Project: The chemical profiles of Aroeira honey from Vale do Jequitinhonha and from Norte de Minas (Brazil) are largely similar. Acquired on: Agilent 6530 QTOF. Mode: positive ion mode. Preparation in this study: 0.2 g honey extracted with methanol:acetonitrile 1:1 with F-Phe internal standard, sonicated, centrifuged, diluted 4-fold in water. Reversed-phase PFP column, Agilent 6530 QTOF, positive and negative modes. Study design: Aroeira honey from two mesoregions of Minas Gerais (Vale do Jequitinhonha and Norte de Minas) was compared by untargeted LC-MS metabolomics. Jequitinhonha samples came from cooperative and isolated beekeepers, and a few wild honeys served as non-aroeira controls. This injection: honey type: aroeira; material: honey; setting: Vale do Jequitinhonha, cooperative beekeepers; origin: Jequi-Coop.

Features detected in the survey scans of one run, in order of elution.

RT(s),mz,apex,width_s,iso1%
605,363.198,2.7e3,6,-
605,133.100,1.2e3,13,-
605,289.122,1.1e3,9,-
605,151.110,2.0e3,5,-
605,256.108,1.5e3,4,-
606,148.074,4.4e3,5,-
606,423.085,3.6e3,5,-
606,343.128,2.1e3,5,32
606,176.068,1.7e3,6,-
606,377.082,1.6e3,4,-
606,215.124,1.4e3,10,-
606,156.038,1.3e3,4,-
606,185.070,1.3e3,5,-
606,184.003,1.2e3,4,-
606,206.079,4.8e3,4,-
606,132.043,4.1e3,11,-
606,133.063,3.8e3,4,-
606,136.073,3.7e3,4,-
606,362.194,3.3e3,5,-
606,162.090,3.1e3,8,-
606,231.075,2.6e3,5,-
606,377.088,1.5e3,3,-
606,413.056,1.5e3,5,-
606,237.106,1.4e3,6,-
606,157.076,1.4e3,2,-
606,145.048,1.1e3,8,-
606,321.124,1.1e3,7,-
607,254.117,3.3e3,4,-
607,160.074,2.0e3,5,-
607,204.060,1.3e3,5,-
607,266.118,1.2e3,4,-
607,429.031,1.2e3,3,-
607,159.080,1.2e3,6,-
607,146.058,2.7e3,12,-
607,333.184,2.0e3,11,-
607,315.153,1.9e3,5,-
607,345.148,1.2e3,8,-
608,367.075,3.2e3,9,22
608,476.304,3.0e3,4,26
608,459.279,2.2e3,5,-
608,103.052,2.0e3,5,-
608,232.026,1.7e3,4,-
608,311.111,4.4e3,8,-
608,255.115,1.7e3,4,-
608,357.149,1.2e3,9,-
608,245.097,1.2e3,5,-
608,249.110,1.1e3,7,-
609,308.111,1.9e3,5,-
609,186.147,1.2e3,32,-
609,313.115,1.1e3,9,-
609,227.108,2.7e3,8,-
609,273.181,1.1e3,5,-
609,138.091,1.1e3,6,-
610,180.100,3.2e3,4,-
610,333.150,2.0e3,5,-
610,343.134,1.7e3,4,-
610,195.055,1.6e3,5,-
610,517.224,1.2e3,7,-
610,107.072,4.4e3,61,-
610,455.179,4.4e3,5,34
610,127.071,1.4e3,6,-
610,251.124,1.1e3,5,-
610,152.982,1.1e3,15,-
610,119.048,1.1e3,6,-
611,211.027,3.8e3,4,-
611,381.143,2.5e3,24,-
611,134.058,2.2e3,5,-
611,414.164,2.1e3,4,-
611,200.105,1.9e3,4,-
611,147.078,1.6e3,12,-
611,217.043,1.5e3,2,-
611,409.178,1.5e3,6,-
611,303.141,1.3e3,10,-
611,126.947,1.3e3,5,-
611,205.014,1.2e3,3,-
611,141.957,1.2e3,27,-
611,943.990,1.1e3,9,-
611,109.064,3.3e3,6,-
611,213.066,1.5e3,6,-
611,353.299,1.5e3,60,-
611,167.060,1.2e3,7,-
611,211.086,1.2e3,9,-
612,137.058,2.3e3,9,-
612,388.131,1.8e3,10,-
612,353.152,1.7e3,9,-
612,274.106,1.7e3,4,-
612,495.237,1.7e3,5,-
612,110.068,1.3e3,11,-
612,348.105,2.9e3,30,-
612,209.152,2.4e3,4,-
612,249.143,2.3e3,4,-
612,125.095,1.7e3,6,-
612,495.244,1.3e3,4,-
612,521.280,1.1e3,3,-
612,375.117,1.1e3,6,-
613,241.099,1.7e3,5,-
613,259.151,1.4e3,6,-
613,387.146,1.3e3,4,-
613,279.158,1.3e3,24,-
613,151.111,1.2e3,7,-
